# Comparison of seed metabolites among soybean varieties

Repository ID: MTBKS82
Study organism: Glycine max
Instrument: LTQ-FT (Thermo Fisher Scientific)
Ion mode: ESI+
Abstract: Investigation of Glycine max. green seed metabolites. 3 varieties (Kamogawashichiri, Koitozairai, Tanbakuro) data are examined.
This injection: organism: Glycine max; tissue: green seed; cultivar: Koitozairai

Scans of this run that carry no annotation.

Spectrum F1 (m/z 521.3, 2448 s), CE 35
strong (>30%): 184.1 502.4
medium (5-30%): 503.5 185.2

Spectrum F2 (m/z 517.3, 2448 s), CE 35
strong (>30%): 499.3 500.3 184.1
medium (5-30%): 458.5 355.2 463.4 245.4 409.4 337.5 391.2 389.6 421.5 481.1 482.0 415.4 265.4 179.2 319.6 272.2
weak (<5%): 407.3 149.3 189.3 372.5 351.6 169.3 462.6 236.4 246.4 287.3 471.5 305.2 335.4 453.3 229.2 339.1 404.2

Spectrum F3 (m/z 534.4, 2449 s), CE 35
strong (>30%): 355.1 499.3
medium (5-30%): 337.4 263.4 516.5 245.3
weak (<5%): 517.2

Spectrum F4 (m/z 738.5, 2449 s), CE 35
strong (>30%): 597.5 598.6
weak (<5%): 595.5

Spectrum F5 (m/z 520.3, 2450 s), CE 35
strong (>30%): 184.1 502.4
medium (5-30%): 503.4
weak (<5%): 185.2

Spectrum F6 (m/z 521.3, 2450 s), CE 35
strong (>30%): 184.2 502.4
medium (5-30%): 503.4
weak (<5%): 185.2

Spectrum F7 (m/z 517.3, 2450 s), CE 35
strong (>30%): 499.4 500.5 481.3
medium (5-30%): 184.2 421.7 355.3 452.7 502.5 325.2 466.5 263.3 183.3 240.4 408.6 229.4 272.1 497.1 359.3 407.0 369.1 419.1 337.5 503.6 353.3
weak (<5%): 445.6 405.4 329.4 433.5 269.5 487.3 425.5 175.2 379.7 169.1 209.1 361.3

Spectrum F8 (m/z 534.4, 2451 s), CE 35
strong (>30%): 499.3 355.1
medium (5-30%): 337.3 263.3 516.5 245.3
weak (<5%): 517.4

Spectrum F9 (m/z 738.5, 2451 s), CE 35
strong (>30%): 597.5 598.5
weak (<5%): 595.4 625.3

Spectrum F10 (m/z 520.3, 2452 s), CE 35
strong (>30%): 184.1 502.4
medium (5-30%): 503.5
weak (<5%): 185.2

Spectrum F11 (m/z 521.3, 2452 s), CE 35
strong (>30%): 184.1 502.4
medium (5-30%): 503.5 185.1
weak (<5%): 504.4

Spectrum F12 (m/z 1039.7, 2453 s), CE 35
strong (>30%): 520.3 502.4
medium (5-30%): 521.2 810.8 703.2 503.4 534.3
weak (<5%): 704.3 980.3 535.4 966.5

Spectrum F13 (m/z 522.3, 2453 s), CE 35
strong (>30%): 184.1 502.4
medium (5-30%): 503.4 185.2
weak (<5%): 504.5

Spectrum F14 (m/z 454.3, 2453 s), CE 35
strong (>30%): 436.2 313.3
medium (5-30%): 314.4 437.3 393.1

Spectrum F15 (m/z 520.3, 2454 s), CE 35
strong (>30%): 184.1 502.4
medium (5-30%): 503.5
weak (<5%): 185.2

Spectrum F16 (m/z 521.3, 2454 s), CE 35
strong (>30%): 184.1 502.4
medium (5-30%): 503.4 185.2

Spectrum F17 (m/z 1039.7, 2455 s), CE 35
strong (>30%): 520.3 502.5
medium (5-30%): 521.4 811.4 503.5 703.4 534.3
weak (<5%): 644.5

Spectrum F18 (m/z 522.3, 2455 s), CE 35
strong (>30%): 184.1 502.5
medium (5-30%): 503.4 185.1
weak (<5%): 504.5

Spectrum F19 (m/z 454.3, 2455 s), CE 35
strong (>30%): 436.2 313.4
medium (5-30%): 314.4 437.3 393.1

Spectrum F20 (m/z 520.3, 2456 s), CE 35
strong (>30%): 184.1 502.4
medium (5-30%): 503.4
weak (<5%): 185.2

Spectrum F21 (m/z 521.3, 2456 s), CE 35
strong (>30%): 184.1 502.4
medium (5-30%): 503.4 185.2

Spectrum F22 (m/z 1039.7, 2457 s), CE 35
strong (>30%): 520.3 502.4
medium (5-30%): 521.3 503.5 811.1 534.4 703.2
weak (<5%): 644.6 811.9 535.4

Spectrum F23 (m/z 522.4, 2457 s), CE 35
strong (>30%): 184.1 502.4
medium (5-30%): 503.4 185.1
weak (<5%): 504.4

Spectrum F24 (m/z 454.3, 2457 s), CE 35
strong (>30%): 436.2 313.3
medium (5-30%): 437.3 314.5
weak (<5%): 393.1

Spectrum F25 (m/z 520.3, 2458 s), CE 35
strong (>30%): 184.1 502.4
medium (5-30%): 503.4
weak (<5%): 185.1

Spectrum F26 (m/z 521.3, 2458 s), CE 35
strong (>30%): 184.1 502.4
medium (5-30%): 503.4
weak (<5%): 185.2

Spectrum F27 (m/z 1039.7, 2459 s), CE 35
strong (>30%): 520.3 502.4 521.4
medium (5-30%): 810.9 703.3 812.0 534.3 503.5
weak (<5%): 704.4 980.4 935.4 535.4

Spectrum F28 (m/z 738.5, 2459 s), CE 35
strong (>30%): 597.5 598.5
weak (<5%): 595.6 306.5 596.4

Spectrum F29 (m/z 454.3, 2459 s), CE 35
strong (>30%): 436.2 313.4
medium (5-30%): 314.4 437.2 393.3

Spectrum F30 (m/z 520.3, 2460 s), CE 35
strong (>30%): 184.1 502.4
medium (5-30%): 503.4
weak (<5%): 185.2

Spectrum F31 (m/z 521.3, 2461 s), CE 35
strong (>30%): 184.2 502.4
medium (5-30%): 503.4 185.2

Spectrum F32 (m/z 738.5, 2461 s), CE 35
strong (>30%): 597.5 598.5
weak (<5%): 595.5 625.6

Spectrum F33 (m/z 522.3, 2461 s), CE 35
strong (>30%): 184.1 502.4
medium (5-30%): 503.4 185.1
weak (<5%): 504.5

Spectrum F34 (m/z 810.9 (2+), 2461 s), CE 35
strong (>30%): 737.1 680.1 736.3
medium (5-30%): 666.1 788.2 1164.6 1165.7 722.7 681.1 1065.6 727.7 1221.6 738.2 793.7 1166.8 1066.5 792.8 994.6
weak (<5%): 456.3 1222.7 1067.6 723.5 995.6 609.3 681.9 667.1 1223.7 439.3 308.2 794.5 657.9 421.3 538.4 780.5 728.6 555.3

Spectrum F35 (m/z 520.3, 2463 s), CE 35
strong (>30%): 184.1 502.4
medium (5-30%): 503.5
weak (<5%): 185.1

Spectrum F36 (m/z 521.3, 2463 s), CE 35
strong (>30%): 184.1 502.4
medium (5-30%): 503.5 185.2

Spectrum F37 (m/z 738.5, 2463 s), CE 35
strong (>30%): 597.5 598.5
weak (<5%): 595.5 625.6 306.3

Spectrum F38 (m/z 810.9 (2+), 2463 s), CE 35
strong (>30%): 736.5 680.1 737.1 1164.6
medium (5-30%): 666.1 788.1 722.4 793.2 1165.7 723.2 1065.6 681.1 1221.6 1222.7 727.8 738.1 789.1 1166.6 994.6 1066.6 667.1 308.3
weak (<5%): 1223.7 794.2 995.5 728.5 421.3 1358.7 611.5 671.3 996.7 1067.5 1136.7

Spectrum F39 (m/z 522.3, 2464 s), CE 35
strong (>30%): 184.1 502.4
medium (5-30%): 503.4 185.2
weak (<5%): 504.5

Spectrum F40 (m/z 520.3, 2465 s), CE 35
strong (>30%): 184.1 502.4
medium (5-30%): 503.4 185.2
